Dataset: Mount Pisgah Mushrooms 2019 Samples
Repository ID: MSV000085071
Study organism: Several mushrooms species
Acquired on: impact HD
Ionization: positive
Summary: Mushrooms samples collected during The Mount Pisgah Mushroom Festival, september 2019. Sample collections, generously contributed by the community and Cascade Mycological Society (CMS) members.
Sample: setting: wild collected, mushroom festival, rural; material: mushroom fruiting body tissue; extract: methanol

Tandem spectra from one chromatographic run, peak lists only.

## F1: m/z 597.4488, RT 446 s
[
81.0419, 5
109.0769, 4
121.0780, 4
123.0932, 5
141.1065, 6
149.1110, 4
183.1191, 17
245.2104, 4
251.2239, 8
263.2231, 5
277.2065, 4
279.2198, 24
280.2242, 5
281.2345, 4
299.2456, 5
317.1973, 59
318.2019, 13
319.2130, 33
320.2155, 6
321.2279, 16
497.3575, 7
597.4481, 100
]

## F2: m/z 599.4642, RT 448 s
[
109.0764, 8
135.0962, 4
137.1112, 7
139.0893, 4
155.0868, 4
163.1274, 4
173.1110, 4
261.2101, 4
277.2023, 7
279.2206, 14
280.2215, 6
293.2366, 6
317.1986, 10
319.2143, 51
320.2173, 9
321.2300, 6
322.2282, 5
411.3561, 16
412.3571, 6
572.4638, 7
597.4462, 26
599.4637, 100
]

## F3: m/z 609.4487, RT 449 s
[
81.0420, 2
95.0578, 2
97.0773, 1
109.0759, 1
135.0934, 1
151.1267, 1
193.1057, 1
277.2032, 2
279.2160, 1
291.2179, 1
292.2537, 1
317.1979, 100
318.2017, 20
319.2082, 3
328.2726, 1
331.2144, 3
348.2401, 1
606.4753, 8
607.4772, 6
609.4484, 11
]

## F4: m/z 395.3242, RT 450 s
[
121.0411, 6
155.0647, 8
157.0799, 17
159.0976, 7
169.0830, 7
170.0882, 7
171.0965, 14
173.0763, 10
181.0809, 6
183.0978, 15
197.1159, 11
209.1161, 10
211.1303, 8
214.1191, 15
223.1340, 6
227.1278, 8
229.1439, 6
241.1432, 10
251.1640, 9
268.1690, 12
375.2977, 7
395.3246, 100
]

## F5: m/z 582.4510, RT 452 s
[
93.0432, 3
115.0882, 5
279.2168, 4
282.1739, 10
299.1872, 12
300.1897, 4
301.2002, 11
302.2051, 4
303.2179, 6
317.1977, 4
406.3040, 100
407.3060, 36
424.3165, 12
514.3970, 3
532.4115, 7
550.4200, 9
551.4236, 5
564.4421, 3
568.4723, 11
579.4840, 7
580.4893, 6
582.4596, 6
]

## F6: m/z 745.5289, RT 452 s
[
132.0785, 4
317.1962, 6
325.1884, 3
335.2086, 17
336.2104, 3
353.2218, 7
381.2558, 4
415.2767, 5
451.3126, 5
452.3144, 3
557.3799, 5
575.3936, 8
576.3955, 3
585.4142, 6
601.5140, 3
603.4230, 5
603.5324, 3
657.4722, 5
742.5702, 5
743.5250, 11
743.5864, 5
745.5275, 100
]

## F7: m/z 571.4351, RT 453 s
[
95.0584, 6
107.0602, 6
109.0775, 8
119.0646, 6
121.0768, 7
133.0780, 6
135.0951, 10
159.0947, 7
171.0970, 7
251.1634, 13
253.1814, 7
277.2018, 11
290.1989, 6
292.2160, 6
297.1750, 6
317.1984, 41
318.2058, 6
472.3749, 13
550.5094, 6
556.4694, 100
557.4748, 31
569.4482, 12
]

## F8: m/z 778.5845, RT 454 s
[
99.0514, 1
157.1007, 1
184.0549, 7
211.0777, 2
279.2197, 1
349.2213, 1
355.0611, 1
365.2161, 1
367.2398, 2
479.3462, 3
480.3484, 2
497.3561, 3
498.3647, 1
499.3684, 5
500.3785, 2
514.3984, 1
579.4323, 1
597.4273, 1
597.4857, 1
775.5828, 8
776.5871, 4
778.5835, 100
]

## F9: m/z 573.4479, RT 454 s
[
95.0600, 5
109.0744, 3
121.0797, 6
133.0783, 5
135.0943, 9
147.0954, 6
149.1126, 4
163.1311, 3
191.1621, 4
276.2564, 8
277.2057, 15
290.2012, 7
299.1859, 6
317.1979, 100
318.2018, 24
319.2110, 5
320.2139, 4
473.3590, 3
556.4774, 4
570.4816, 15
571.4761, 15
573.4482, 87
]

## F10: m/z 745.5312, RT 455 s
[
123.0934, 3
171.1189, 3
247.1164, 4
317.1996, 13
319.2129, 5
335.2066, 8
379.2364, 3
451.3118, 5
463.2785, 3
467.3117, 3
549.3766, 4
575.3895, 4
585.4155, 3
601.5218, 3
603.5320, 4
604.5388, 3
657.4738, 10
658.4733, 4
732.5820, 4
742.5762, 5
743.5257, 41
745.5355, 100
]

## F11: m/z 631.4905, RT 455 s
[
95.0591, 1
115.0630, 1
133.0793, 1
135.0925, 1
137.1124, 1
179.1245, 1
235.1164, 2
249.1324, 1
277.2025, 3
278.2073, 1
293.2349, 1
307.2133, 2
331.2141, 2
347.2082, 2
349.2254, 23
350.2301, 5
417.2880, 1
437.3152, 2
463.3385, 3
628.4636, 2
629.4778, 14
631.4911, 100
]

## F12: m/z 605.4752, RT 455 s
[
95.0588, 2
109.0755, 2
121.0778, 2
135.0967, 1
149.1122, 2
159.0964, 2
209.0971, 2
235.1136, 3
249.1318, 3
275.1891, 2
277.2018, 3
291.2216, 2
293.2357, 4
317.1985, 2
320.2117, 4
329.1978, 3
331.2154, 2
349.2253, 25
350.2295, 6
602.4771, 5
603.4632, 4
605.4746, 100
]

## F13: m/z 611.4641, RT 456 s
[
95.0601, 5
109.0770, 3
135.0927, 3
137.1073, 3
147.0974, 3
191.1638, 3
245.2146, 2
279.2210, 2
293.2376, 5
301.1998, 3
317.1992, 14
318.2016, 4
319.2137, 100
320.2157, 19
321.2291, 7
329.1984, 26
330.2000, 4
331.2151, 29
332.2166, 8
608.4837, 6
609.4490, 38
611.4642, 48
]

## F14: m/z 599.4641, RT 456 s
[
95.0597, 3
109.0776, 4
149.1113, 4
161.1154, 3
163.0905, 3
165.1090, 3
195.1206, 7
239.2224, 3
277.2027, 21
278.2051, 4
279.2198, 5
309.2332, 3
317.1982, 100
318.2028, 19
319.2084, 7
320.2130, 7
321.2278, 3
596.4475, 3
596.5021, 19
597.4567, 3
597.5073, 12
599.4647, 84
]

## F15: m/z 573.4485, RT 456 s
[
81.0425, 4
99.0529, 4
109.0761, 6
119.0628, 4
123.0924, 4
135.0938, 5
147.0958, 5
161.1129, 5
245.2123, 5
259.2286, 8
276.2556, 100
277.2014, 6
277.2582, 19
294.2683, 13
308.2113, 6
317.1977, 28
318.2007, 7
376.3148, 9
556.5095, 4
570.4552, 5
571.4683, 8
573.4489, 37
]

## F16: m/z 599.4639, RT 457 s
[
93.0427, 3
133.0773, 3
135.0973, 4
149.1111, 7
155.0878, 4
161.1112, 4
187.1143, 3
195.1185, 10
227.1486, 3
259.1960, 2
277.2033, 11
279.2221, 3
300.2793, 2
307.2201, 4
317.1982, 100
318.2005, 17
319.2141, 6
320.2097, 6
321.2338, 3
596.5003, 48
597.5053, 31
599.4632, 83
]

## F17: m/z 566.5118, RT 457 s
[
96.0546, 5
97.0753, 4
119.0621, 3
121.0768, 3
133.0785, 3
135.0940, 3
147.0946, 4
247.2290, 3
259.2278, 12
260.2310, 3
264.2553, 4
272.2450, 17
273.2490, 3
276.2558, 100
277.2589, 25
294.2670, 11
295.2710, 3
338.2967, 4
350.2947, 3
368.3079, 7
530.4910, 7
548.4994, 3
]

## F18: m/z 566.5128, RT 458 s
[
96.0550, 3
97.0745, 3
105.0441, 3
108.0554, 4
121.0773, 2
133.0785, 4
135.0941, 3
147.0955, 4
247.2271, 3
259.2280, 11
264.2556, 3
272.2457, 15
273.2475, 3
276.2558, 100
277.2590, 22
278.2607, 2
294.2673, 12
338.2945, 3
350.2953, 3
368.3076, 6
530.4907, 6
548.5013, 2
]

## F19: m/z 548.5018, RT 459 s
[
95.0588, 4
96.0541, 3
105.0443, 3
108.0565, 3
109.0751, 3
133.0787, 4
135.0938, 3
147.0955, 3
247.2275, 4
259.2284, 9
260.2310, 3
264.2530, 3
272.2447, 14
276.2560, 100
277.2591, 21
294.2686, 11
338.2960, 3
350.2993, 3
368.3068, 5
530.4566, 6
531.4586, 3
548.5041, 3
]

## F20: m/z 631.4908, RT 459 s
[
107.0630, 1
149.1132, 1
151.0901, 1
153.1070, 1
196.1239, 2
209.0975, 10
235.1127, 2
249.1329, 23
250.1376, 3
277.2032, 3
279.2084, 1
305.2336, 3
331.2210, 1
347.2097, 4
349.2257, 99
350.2291, 21
351.2384, 3
355.0607, 1
615.5243, 1
628.4678, 2
629.4753, 17
631.4907, 100
]

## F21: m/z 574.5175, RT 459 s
[
81.0419, 2
95.0590, 3
105.0454, 2
108.0558, 3
109.0765, 3
119.0622, 2
125.0715, 2
133.0782, 3
135.0944, 3
147.0965, 2
259.2268, 5
263.2235, 3
276.2561, 100
277.2590, 22
294.2683, 10
317.1979, 23
318.2030, 4
319.2141, 3
376.3135, 2
538.4879, 3
556.4695, 15
557.4719, 7
]

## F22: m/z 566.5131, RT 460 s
[
96.0547, 4
105.0445, 2
108.0559, 2
121.0771, 2
133.0782, 4
135.0940, 3
147.0954, 3
247.2272, 3
259.2283, 11
264.2549, 3
272.2459, 14
273.2493, 2
276.2560, 100
277.2590, 22
294.2674, 11
295.2705, 3
338.2961, 3
350.2951, 3
368.3072, 6
530.4903, 5
531.4926, 2
548.5022, 3
]

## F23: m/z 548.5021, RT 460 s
[
96.0548, 3
97.0751, 3
105.0443, 2
108.0566, 3
111.0914, 2
133.0785, 5
135.0939, 3
147.0959, 4
247.2284, 3
254.2341, 2
259.2292, 10
264.2558, 2
272.2455, 11
276.2558, 100
277.2588, 21
294.2670, 11
295.2676, 3
338.2950, 3
350.2958, 3
368.3088, 5
530.4900, 4
548.5001, 2
]

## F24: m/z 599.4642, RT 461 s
[
125.1066, 1
135.0934, 1
139.0898, 1
147.0962, 2
149.1112, 2
151.0907, 1
263.2256, 1
275.1901, 1
277.2036, 1
279.2212, 4
299.1869, 1
317.1985, 68
318.2011, 15
319.2135, 7
320.2122, 4
321.2267, 1
499.3731, 5
500.3736, 1
596.4668, 1
597.4695, 3
597.5054, 2
599.4634, 100
]

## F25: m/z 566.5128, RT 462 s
[
95.0593, 3
96.0547, 6
97.0750, 3
107.0607, 3
108.0568, 3
111.0924, 3
133.0787, 4
135.0950, 3
147.0959, 4
247.2268, 3
254.2350, 3
259.2292, 9
264.2551, 4
272.2460, 14
273.2500, 3
276.2560, 100
277.2596, 22
294.2664, 8
338.2975, 3
368.3080, 6
530.4932, 3
548.5017, 3
]

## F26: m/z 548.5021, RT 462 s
[
95.0573, 5
96.0581, 5
107.0606, 4
109.0761, 5
111.0943, 6
121.0773, 6
133.0777, 7
135.0951, 9
149.1126, 5
161.1120, 5
259.2300, 10
272.2443, 6
276.2561, 100
277.2606, 26
294.2672, 8
350.2954, 5
368.3075, 7
406.3054, 34
424.3094, 4
530.4939, 4
545.4243, 5
546.4506, 7
]

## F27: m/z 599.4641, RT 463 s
[
79.0282, 2
81.0434, 4
126.0745, 3
147.0948, 2
149.1106, 3
183.1223, 2
279.2186, 10
293.2001, 4
315.1866, 2
317.1981, 59
318.2004, 14
319.2134, 21
320.2107, 18
321.2270, 10
322.2238, 2
323.1819, 3
347.2117, 3
406.3087, 4
499.3770, 4
596.4697, 7
597.4537, 9
599.4631, 100
]

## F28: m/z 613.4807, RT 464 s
[
95.0603, 1
125.0732, 1
209.0973, 2
211.1331, 1
280.2231, 1
299.1849, 1
304.2520, 1
315.2189, 1
317.1982, 14
318.2047, 3
319.2142, 37
320.2168, 9
321.2250, 2
329.1974, 1
330.2006, 1
331.2147, 13
332.2177, 5
333.2313, 16
334.2336, 4
610.4492, 11
611.4597, 21
613.4806, 100
]

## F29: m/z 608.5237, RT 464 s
[
81.0418, 18
95.0593, 26
107.0601, 21
109.0751, 25
123.0933, 16
125.0739, 14
135.0922, 15
137.1098, 19
149.1121, 13
155.0877, 17
261.2085, 36
277.2047, 25
279.2196, 71
280.2223, 20
293.2353, 48
311.2474, 23
317.1996, 50
319.2146, 100
320.2184, 15
329.2004, 15
331.2136, 33
605.4914, 14
]

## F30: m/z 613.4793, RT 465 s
[
81.0423, 1
95.0593, 1
209.0984, 2
280.2216, 1
299.1891, 1
315.2149, 1
317.1991, 22
318.2029, 3
319.2145, 20
320.2195, 3
321.2289, 3
323.1868, 1
326.2723, 1
329.1956, 1
331.2145, 15
332.2186, 4
333.2304, 17
334.2331, 4
335.2347, 1
610.4538, 3
611.4645, 16
613.4800, 100
]

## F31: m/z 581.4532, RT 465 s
[
67.0266, 2
81.0409, 2
83.0587, 2
95.0585, 2
97.0749, 2
123.0941, 3
137.1104, 2
147.0931, 2
195.1207, 2
209.1392, 1
251.2211, 2
279.2162, 3
280.2230, 2
301.2024, 100
302.2041, 22
303.2189, 29
304.2219, 10
326.2523, 2
568.4726, 2
578.4185, 2
578.4808, 9
579.4841, 6
]

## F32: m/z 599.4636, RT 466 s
[
91.0275, 5
95.0581, 4
107.0593, 6
109.0755, 4
132.0770, 5
141.1069, 5
183.1179, 25
251.2206, 7
279.2203, 13
312.2406, 5
317.1979, 70
318.2014, 16
319.2128, 36
320.2126, 23
323.1853, 21
325.2029, 29
347.2171, 5
596.4646, 8
596.5146, 6
597.4505, 7
597.5176, 8
599.4650, 100
]

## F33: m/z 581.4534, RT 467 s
[
95.0592, 3
109.0773, 1
115.0606, 1
123.0927, 2
151.1280, 1
251.2228, 1
279.2197, 2
280.2229, 1
281.2355, 1
301.2021, 100
302.2063, 18
303.2183, 33
304.2208, 7
326.2621, 2
327.2599, 1
568.4684, 2
578.4715, 2
579.4570, 2
579.5139, 2
581.4551, 3
]

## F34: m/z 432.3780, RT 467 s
[
97.0746, 5
109.0780, 3
119.0590, 3
121.0778, 4
135.0961, 3
138.1054, 3
139.0894, 8
141.1053, 6
156.1188, 7
178.1389, 4
182.1339, 3
194.1423, 3
208.1465, 3
221.1603, 5
276.2564, 11
294.2666, 3
402.3667, 100
403.3682, 32
404.3756, 4
414.3656, 5
415.3672, 5
432.3771, 58
]

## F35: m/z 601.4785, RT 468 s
[
95.0595, 9
109.0788, 5
123.0934, 6
131.0614, 5
149.1104, 4
279.2190, 20
280.2240, 6
312.2409, 8
317.2013, 4
319.2154, 31
320.2137, 20
321.2131, 4
323.1844, 32
324.1898, 12
325.2015, 63
326.2074, 7
346.2578, 6
347.2136, 4
356.2068, 4
598.4758, 10
599.4731, 16
601.4795, 100
]

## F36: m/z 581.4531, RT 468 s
[
81.0416, 2
95.0601, 2
99.0539, 1
121.0763, 1
123.0926, 1
137.1093, 2
173.1147, 2
209.1345, 1
233.2117, 2
251.2223, 1
279.2198, 3
280.2186, 1
301.2018, 100
302.2064, 20
303.2179, 31
304.2204, 4
326.2560, 6
344.2699, 1
568.4752, 5
578.4684, 3
579.4662, 1
581.4469, 2
]

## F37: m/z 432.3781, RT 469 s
[
94.0398, 3
95.0599, 4
121.0778, 3
133.0794, 3
138.1059, 4
139.0906, 8
141.1058, 3
156.1169, 6
208.1552, 3
222.1680, 3
234.1695, 3
252.1822, 3
264.2567, 3
276.2567, 12
277.2604, 3
288.2596, 4
402.3667, 100
403.3680, 27
404.3717, 6
414.3661, 4
415.3729, 4
432.3791, 60
]

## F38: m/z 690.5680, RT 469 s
[
81.0420, 8
86.0691, 24
95.0589, 14
109.0773, 8
123.0932, 7
132.0790, 62
133.0807, 8
137.1094, 13
149.1116, 7
151.1256, 7
173.1133, 8
181.1043, 7
195.1201, 6
209.1340, 8
223.1515, 6
261.2072, 5
279.2193, 100
280.2224, 18
410.3199, 7
687.5388, 5
688.5244, 6
688.5741, 7
]

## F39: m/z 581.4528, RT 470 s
[
76.0108, 4
81.0423, 2
95.0594, 4
107.0593, 2
109.0757, 3
135.0932, 3
137.1122, 3
149.1110, 2
151.1263, 2
233.2116, 5
237.2049, 2
251.2210, 5
279.2191, 3
301.2019, 100
302.2060, 21
303.2167, 32
304.2208, 5
326.2587, 16
327.2603, 2
344.2698, 3
568.4708, 10
581.4540, 8
]

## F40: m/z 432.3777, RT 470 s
[
94.0386, 4
95.0596, 4
108.0566, 7
119.0611, 3
122.0738, 3
123.0913, 3
133.0808, 3
139.0893, 9
141.1050, 4
156.1180, 5
166.1017, 3
221.1604, 4
264.2557, 3
274.2455, 3
276.2552, 10
277.2560, 3
294.2675, 4
402.3658, 100
403.3693, 30
404.3790, 7
414.3651, 8
432.3765, 75
]

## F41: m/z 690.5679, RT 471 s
[
86.0676, 13
95.0632, 4
101.0434, 5
109.0773, 8
132.0793, 100
137.1092, 6
149.1109, 4
173.1134, 5
179.1228, 5
187.1276, 5
209.1357, 5
224.1864, 5
275.1892, 6
279.2191, 24
280.2256, 5
410.3222, 9
412.2748, 5
687.4641, 6
687.5164, 18
688.5204, 11
688.5700, 8
690.5609, 20
]

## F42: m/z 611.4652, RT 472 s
[
93.0430, 2
107.0587, 2
109.0774, 3
145.0816, 2
175.0151, 2
189.1435, 2
279.2200, 5
282.2672, 2
299.2430, 2
303.2194, 2
317.1951, 2
319.2141, 6
321.2303, 36
322.2333, 6
331.2144, 100
332.2168, 21
333.2295, 6
334.2427, 2
608.4748, 3
608.5125, 3
609.4924, 3
611.4620, 88
]

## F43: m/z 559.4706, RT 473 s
[
85.0368, 7
95.0596, 6
105.0471, 8
119.0613, 6
149.1100, 8
181.0690, 10
219.1972, 6
247.2213, 7
276.2568, 14
345.2713, 6
378.3053, 6
531.4575, 6
538.4553, 6
539.4625, 5
541.4536, 6
542.4545, 8
544.3708, 10
545.3886, 7
546.4698, 7
556.4714, 100
557.4698, 52
559.4732, 28
]

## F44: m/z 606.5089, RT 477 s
[
81.0432, 12
95.0646, 8
121.0768, 18
123.0933, 9
133.0787, 23
135.0947, 9
139.0896, 21
149.1108, 14
161.1116, 16
175.1298, 8
177.1061, 9
245.2115, 13
259.1962, 9
263.2239, 19
277.2028, 42
279.2191, 10
291.2198, 11
309.2324, 11
331.2155, 100
603.4793, 13
604.4684, 12
604.5100, 13
]

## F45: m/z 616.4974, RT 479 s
[
123.9812, 2
251.1631, 2
263.1504, 2
317.1976, 5
321.2274, 5
326.2607, 5
331.2135, 9
332.2172, 3
333.2310, 37
334.2321, 13
335.2460, 10
336.2460, 4
344.2704, 2
348.2429, 2
363.2420, 3
370.2246, 2
371.2266, 5
393.9632, 2
540.0071, 2
613.4788, 100
614.4821, 53
616.4938, 55
]

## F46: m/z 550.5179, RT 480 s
[
94.0392, 2
95.0598, 3
96.0553, 3
105.0447, 2
108.0554, 3
119.0618, 3
133.0814, 2
147.0947, 2
256.2494, 24
257.2518, 4
259.2291, 6
260.2318, 2
264.2567, 4
271.1922, 2
276.2562, 100
277.2601, 20
294.2664, 14
295.2715, 2
352.3102, 5
514.4933, 2
530.4373, 2
532.5040, 4
]

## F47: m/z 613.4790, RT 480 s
[
155.1219, 1
163.1282, 1
209.0935, 1
245.2113, 2
263.2251, 2
281.2357, 3
299.2476, 1
317.1971, 2
319.2131, 2
321.2285, 7
326.2564, 3
331.2141, 34
332.2166, 9
333.2309, 34
334.2340, 7
335.2458, 11
344.2695, 1
348.2427, 2
370.2199, 2
611.3945, 1
611.4636, 53
613.4793, 100
]

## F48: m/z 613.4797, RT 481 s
[
81.0410, 1
155.0855, 1
235.1148, 1
263.2247, 2
279.2190, 2
280.2237, 1
281.2388, 2
299.2484, 1
300.2510, 1
317.2025, 2
321.2295, 8
322.2307, 1
331.2145, 33
332.2180, 9
333.2308, 41
334.2334, 8
335.2470, 8
336.2470, 1
511.3736, 3
512.3822, 1
611.4633, 58
613.4800, 100
]

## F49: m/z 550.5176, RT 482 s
[
94.0384, 3
95.0594, 4
108.0600, 4
133.0753, 3
135.0967, 3
163.1264, 3
191.1645, 3
256.2487, 24
257.2525, 6
259.2246, 4
264.2569, 5
271.1918, 3
276.2558, 100
277.2594, 23
294.2690, 12
295.2733, 5
322.3036, 3
531.4191, 3
532.5044, 7
547.5015, 4
548.4424, 11
548.5031, 3
]

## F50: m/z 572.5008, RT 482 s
[
79.0252, 4
95.0586, 4
96.0543, 7
108.0572, 5
121.0790, 3
133.0797, 4
161.1153, 4
182.0706, 3
217.1802, 4
276.2558, 100
277.2581, 11
282.2687, 10
294.2656, 13
295.2696, 3
378.3378, 3
540.5187, 5
554.4838, 4
558.5194, 9
569.4592, 7
570.4521, 9
570.4952, 8
572.5031, 37
]

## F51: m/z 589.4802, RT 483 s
[
121.0771, 1
151.0897, 1
195.0788, 1
261.2137, 1
277.2006, 1
279.2187, 1
295.2170, 1
306.2669, 2
309.2348, 1
315.2231, 1
322.2251, 1
331.2153, 2
333.2318, 15
334.2336, 5
558.4888, 1
560.4316, 1
568.4854, 2
586.4447, 2
586.4904, 2
587.4875, 4
587.5455, 4
589.4802, 100
]

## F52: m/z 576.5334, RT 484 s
[
95.0609, 3
108.0562, 4
121.0779, 3
122.0722, 3
133.0775, 4
135.0961, 3
147.0966, 6
161.1135, 3
247.2291, 4
259.2269, 6
265.2399, 3
276.2564, 100
277.2590, 21
278.2620, 3
282.2663, 5
294.2664, 11
295.2671, 3
378.3290, 4
540.5124, 3
558.5249, 5
573.5016, 3
574.4938, 4
]

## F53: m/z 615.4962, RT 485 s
[
105.0452, 1
133.0832, 1
159.0950, 1
180.1221, 1
203.1284, 1
294.2253, 1
317.2308, 1
319.2111, 6
320.2173, 2
321.2282, 5
322.2336, 2
329.2067, 1
331.2135, 7
332.2184, 2
333.2297, 30
334.2339, 4
373.2753, 1
411.3555, 2
612.4659, 8
612.5353, 2
613.4768, 32
615.4940, 100
]

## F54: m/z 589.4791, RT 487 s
[
95.0623, 4
107.0585, 4
151.1294, 4
163.0896, 4
261.2042, 4
293.2356, 5
301.2050, 6
306.2673, 53
307.2696, 15
315.2194, 14
324.2758, 7
331.2151, 13
333.2299, 19
334.2290, 6
556.4706, 5
558.4861, 8
559.4908, 5
586.4866, 7
586.5261, 7
587.4659, 13
587.5485, 23
589.4809, 100
]

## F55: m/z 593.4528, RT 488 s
[
95.0597, 8
97.0368, 5
123.0940, 4
186.0726, 4
247.2296, 7
259.2290, 5
276.2534, 10
279.2188, 12
293.2316, 4
294.2588, 4
301.2038, 24
302.2064, 12
313.2119, 13
314.2107, 5
315.2171, 100
316.2224, 23
317.1939, 6
333.2353, 6
348.2385, 4
590.4769, 22
591.4318, 7
591.4885, 25
]

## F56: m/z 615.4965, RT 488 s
[
177.1477, 2
199.1314, 2
237.0916, 3
290.2395, 2
293.2309, 2
301.2011, 9
302.2041, 3
319.2187, 8
321.2306, 4
323.1838, 11
324.1856, 3
331.2131, 12
332.2057, 3
333.2293, 18
334.2300, 3
373.2854, 2
586.4877, 4
594.4932, 2
612.4614, 4
612.5432, 3
613.4792, 26
615.4944, 100
]

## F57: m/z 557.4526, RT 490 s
[
81.0428, 3
95.0579, 5
97.0745, 3
137.0331, 3
144.1156, 3
209.1373, 3
223.1514, 2
279.1265, 2
279.2188, 8
301.2014, 100
302.2064, 18
309.1706, 3
355.0723, 3
391.3242, 3
554.4536, 7
555.3839, 4
555.4530, 5
555.6013, 3
]

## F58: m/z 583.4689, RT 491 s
[
95.0599, 5
99.0524, 2
123.0934, 2
135.0973, 2
233.2132, 2
261.2053, 2
279.2202, 4
299.2912, 3
301.2016, 100
302.2047, 28
303.2174, 48
304.2255, 2
305.2312, 14
306.2453, 4
322.2289, 6
323.1823, 4
324.1871, 2
331.2126, 4
570.4835, 2
580.4985, 2
581.4493, 3
583.4763, 7
]

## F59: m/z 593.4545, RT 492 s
[
121.0774, 4
133.0790, 10
135.0925, 5
137.1126, 4
147.0940, 6
149.1107, 6
259.2270, 13
276.2560, 100
277.2577, 13
294.2689, 16
300.2782, 21
303.2141, 6
313.2031, 41
314.2080, 7
315.2177, 6
366.3281, 6
396.3396, 11
558.5359, 4
576.5217, 4
577.5301, 5
590.4792, 9
591.4888, 15
]

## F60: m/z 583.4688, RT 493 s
[
95.0576, 3
109.0764, 2
123.0949, 3
233.2087, 2
279.2195, 6
280.2184, 2
301.2025, 100
302.2064, 22
303.2150, 18
305.2333, 7
306.2372, 2
307.2400, 2
319.1440, 2
322.2281, 4
323.1814, 4
324.1852, 4
326.2538, 4
331.2130, 4
548.4879, 2
580.4741, 2
581.4914, 3
583.4752, 3
]
